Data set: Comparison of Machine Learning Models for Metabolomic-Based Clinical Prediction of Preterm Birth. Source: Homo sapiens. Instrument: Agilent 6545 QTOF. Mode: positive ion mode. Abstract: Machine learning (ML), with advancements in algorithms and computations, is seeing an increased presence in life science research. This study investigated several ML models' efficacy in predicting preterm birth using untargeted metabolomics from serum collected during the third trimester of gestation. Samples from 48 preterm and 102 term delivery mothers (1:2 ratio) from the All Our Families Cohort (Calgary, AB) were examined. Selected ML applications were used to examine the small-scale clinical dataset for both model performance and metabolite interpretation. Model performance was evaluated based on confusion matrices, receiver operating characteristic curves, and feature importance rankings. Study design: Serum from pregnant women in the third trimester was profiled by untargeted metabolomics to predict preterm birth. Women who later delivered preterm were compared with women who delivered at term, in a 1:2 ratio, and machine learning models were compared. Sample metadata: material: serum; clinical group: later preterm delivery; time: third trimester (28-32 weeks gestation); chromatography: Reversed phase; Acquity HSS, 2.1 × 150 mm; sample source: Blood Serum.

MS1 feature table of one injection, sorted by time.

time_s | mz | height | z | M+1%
115 | 124.544 | 7.7e2 | - | -
115 | 178.010 | 4.8e2 | - | -
116 | 223.105 | 2.6e3 | - | -
116 | 189.124 | 4.6e2 | - | -
116 | 269.185 | 1.6e3 | - | -
116 | 269.112 | 7.3e2 | - | -
117 | 88.932 | 8.5e2 | - | -
117 | 141.072 | 1.6e3 | - | -
117 | 147.003 | 1.9e3 | - | -
117 | 124.991 | 4.7e2 | - | -
118 | 170.051 | 1.4e3 | - | -
118 | 100.076 | 1.4e3 | - | -
118 | 113.523 | 8.0e2 | - | -
118 | 277.058 | 6.7e2 | - | -
118 | 182.985 | 1.1e3 | - | -
118 | 328.136 | 4.8e2 | - | -
118 | 139.033 | 2.0e3 | - | -
118 | 189.013 | 1.6e3 | - | -
118 | 181.058 | 5.4e2 | - | -
119 | 183.063 | 8.8e2 | - | -
119 | 163.018 | 5.2e2 | - | -
119 | 217.038 | 4.7e2 | - | -
119 | 204.123 | 2.0e3 | - | -
119 | 167.057 | 1.7e3 | - | -
119 | 246.206 | 1.2e3 | - | -
119 | 273.094 | 1.1e3 | - | -
119 | 182.079 | 8.8e2 | - | -
120 | 162.056 | 4.7e2 | - | -
120 | 228.574 | 6.5e2 | - | -
121 | 234.133 | 1.4e3 | - | -
121 | 217.154 | 3.5e3 | 1 | 11
121 | 239.078 | 6.2e2 | - | -
122 | 198.989 | 5.1e2 | - | -
122 | 253.118 | 1.3e3 | - | -
123 | 88.076 | 5.9e2 | - | -
124 | 137.019 | 7.9e2 | - | -
124 | 239.175 | 1.0e3 | - | -
124 | 321.141 | 8.2e2 | - | -
125 | 170.154 | 6.6e2 | - | -
125 | 144.048 | 2.6e3 | - | -
126 | 159.065 | 6.2e2 | - | -
127 | 127.073 | 1.2e3 | - | -
127 | 118.047 | 6.6e2 | - | -
128 | 198.074 | 2.4e3 | - | -
128 | 189.043 | 1.8e3 | - | -
128 | 164.069 | 1.3e3 | - | -
128 | 281.090 | 6.1e2 | - | -
128 | 122.097 | 8.8e2 | - | -
129 | 81.010 | 4.9e2 | - | -
129 | 205.015 | 4.7e2 | - | -
130 | 187.094 | 3.2e3 | - | -
130 | 242.100 | 9.1e2 | - | -
130 | 191.079 | 2.8e3 | 1 | 12
130 | 227.052 | 1.2e3 | - | -
130 | 289.125 | 8.1e2 | - | -
131 | 372.066 | 1.7e3 | - | -
131 | 382.021 | 7.3e2 | - | -
131 | 124.076 | 5.2e2 | - | -
131 | 345.128 | 1.9e3 | - | -
131 | 458.095 | 1.4e3 | - | -
131 | 110.060 | 1.2e3 | - | -
131 | 229.552 | 1.0e3 | - | -
131 | 347.075 | 9.7e2 | 2 | 33
131 | 366.051 | 7.7e2 | - | -
131 | 655.196 | 5.7e2 | - | -
132 | 174.523 | 6.8e2 | - | -
132 | 183.528 | 2.5e3 | 2 | 20
132 | 99.044 | 1.2e3 | - | -
132 | 132.053 | 6.2e2 | - | -
133 | 329.105 | 7.1e2 | - | -
133 | 167.057 | 1.3e3 | - | -
133 | 240.084 | 1.3e3 | - | -
133 | 155.001 | 1.2e3 | - | -
133 | 247.049 | 1.1e3 | - | -
133 | 162.091 | 8.8e2 | - | -
134 | 267.134 | 8.3e2 | - | -
134 | 98.518 | 5.6e2 | - | -
134 | 98.060 | 4.9e2 | - | -
135 | 124.028 | 1.6e3 | - | -
135 | 139.036 | 1.3e3 | - | -
135 | 186.074 | 7.3e2 | - | -
136 | 320.095 | 9.3e2 | - | -
136 | 204.123 | 7.2e2 | - | -
137 | 228.066 | 6.4e2 | - | -
137 | 101.949 | 5.3e2 | - | -
137 | 214.077 | 5.6e2 | - | -
138 | 247.129 | 9.8e2 | - | -
139 | 216.196 | 8.1e2 | - | -
141 | 210.074 | 5.5e2 | - | -
142 | 149.021 | 6.6e2 | - | -
142 | 155.068 | 5.7e2 | - | -
142 | 128.951 | 1.3e3 | - | -
142 | 228.969 | 7.0e2 | - | -
143 | 164.920 | 5.7e2 | - | -
143 | 160.097 | 4.8e2 | - | -
143 | 164.032 | 1.1e3 | - | -
146 | 157.096 | 2.1e3 | - | -
146 | 111.092 | 1.5e3 | - | -
146 | 229.104 | 8.8e2 | - | -
146 | 130.086 | 2.7e3 | - | -
146 | 334.173 | 7.6e2 | - | -
146 | 199.094 | 4.6e2 | - | -
147 | 234.133 | 2.6e3 | - | -
147 | 202.144 | 1.1e3 | - | -
147 | 305.085 | 6.5e2 | - | -
148 | 163.034 | 1.5e3 | - | -
148 | 136.076 | 1.1e3 | - | -
148 | 139.095 | 5.6e2 | - | -
148 | 168.063 | 1.4e3 | - | -
148 | 196.086 | 4.8e2 | - | -
149 | 227.186 | 1.4e3 | - | -
149 | 192.065 | 7.8e2 | - | -
149 | 275.109 | 9.3e2 | - | -
150 | 365.167 | 5.5e2 | - | -
150 | 139.033 | 4.8e2 | - | -
150 | 185.079 | 1.4e3 | - | -
150 | 169.048 | 2.3e3 | - | -
150 | 215.052 | 7.1e2 | - | -
151 | 243.083 | 1.9e3 | - | -
151 | 172.097 | 1.6e3 | - | -
151 | 226.105 | 9.2e2 | - | -
151 | 287.109 | 4.6e2 | - | -
152 | 283.165 | 1.6e3 | - | -
152 | 167.068 | 5.9e2 | - | -
152 | 149.059 | 3.3e3 | - | -
152 | 122.088 | 8.2e2 | - | -
152 | 91.054 | 1.9e3 | - | -
152 | 471.230 | 1.9e3 | - | -
152 | 105.070 | 9.1e2 | - | -
152 | 189.073 | 6.1e2 | - | -
153 | 102.046 | 8.3e2 | - | -
153 | 119.072 | 6.8e2 | - | -
153 | 77.039 | 1.9e3 | - | -
153 | 282.119 | 7.4e2 | - | -
153 | 225.123 | 7.3e2 | - | -
153 | 105.044 | 4.7e2 | - | -
153 | 210.050 | 2.4e3 | - | -
153 | 93.070 | 9.3e2 | - | -
153 | 118.065 | 6.7e2 | - | -
153 | 324.160 | 1.6e3 | - | -
154 | 211.057 | 7.6e2 | - | -
154 | 250.038 | 6.9e2 | - | -
154 | 188.069 | 3.1e3 | - | -
154 | 296.080 | 9.7e2 | - | -
154 | 279.131 | 8.5e2 | - | -
154 | 273.094 | 8.2e2 | - | -
154 | 191.079 | 6.3e2 | - | -
154 | 328.138 | 1.4e3 | - | -
154 | 98.060 | 6.4e2 | - | -
155 | 240.101 | 5.7e2 | - | -
155 | 228.092 | 5.5e2 | - | -
155 | 189.043 | 2.3e3 | - | -
155 | 92.536 | 1.1e3 | - | -
156 | 265.154 | 1.1e3 | - | -
156 | 262.084 | 5.3e2 | - | -
156 | 87.081 | 9.7e2 | - | -
156 | 175.107 | 6.9e2 | - | -
156 | 118.047 | 1.4e3 | - | -
157 | 199.058 | 3.1e3 | - | -
157 | 222.128 | 6.5e2 | - | -
158 | 229.068 | 9.7e2 | - | -
158 | 224.089 | 9.4e2 | - | -
158 | 123.061 | 3.1e3 | - | -
158 | 199.144 | 4.7e2 | - | -
158 | 90.028 | 1.2e3 | - | -
158 | 310.128 | 5.3e2 | - | -
159 | 221.126 | 2.1e3 | - | -
159 | 184.028 | 1.4e3 | - | -
159 | 203.053 | 1.2e3 | - | -
159 | 159.065 | 4.8e2 | - | -
159 | 69.515 | 4.8e2 | - | -
160 | 253.152 | 7.5e2 | - | -
160 | 214.077 | 2.5e3 | - | -
160 | 173.081 | 1.2e3 | - | -
161 | 216.054 | 6.4e2 | - | -
161 | 114.092 | 1.8e3 | - | -
161 | 285.178 | 3.4e3 | 1 | 14
162 | 90.091 | 3.4e3 | - | -
162 | 204.123 | 9.5e2 | - | -
162 | 158.118 | 8.6e2 | - | -
162 | 106.042 | 6.7e2 | - | -
162 | 131.552 | 4.6e2 | - | -
163 | 293.056 | 9.6e2 | - | -
163 | 212.035 | 6.5e2 | - | -
163 | 125.071 | 1.2e3 | - | -
163 | 122.964 | 8.2e2 | - | -
163 | 140.016 | 1.2e3 | - | -
164 | 208.042 | 6.7e2 | - | -
165 | 187.094 | 1.2e3 | - | -
165 | 190.144 | 1.1e3 | - | -
165 | 170.081 | 8.2e2 | - | -
165 | 180.102 | 5.2e2 | - | -
166 | 186.074 | 1.1e3 | - | -
166 | 217.104 | 9.9e2 | - | -
166 | 139.076 | 9.7e2 | - | -
166 | 239.175 | 5.3e2 | - | -
166 | 125.060 | 5.2e2 | - | -
167 | 205.045 | 1.3e3 | - | -
167 | 158.962 | 2.9e3 | - | -
168 | 291.140 | 5.0e2 | - | -
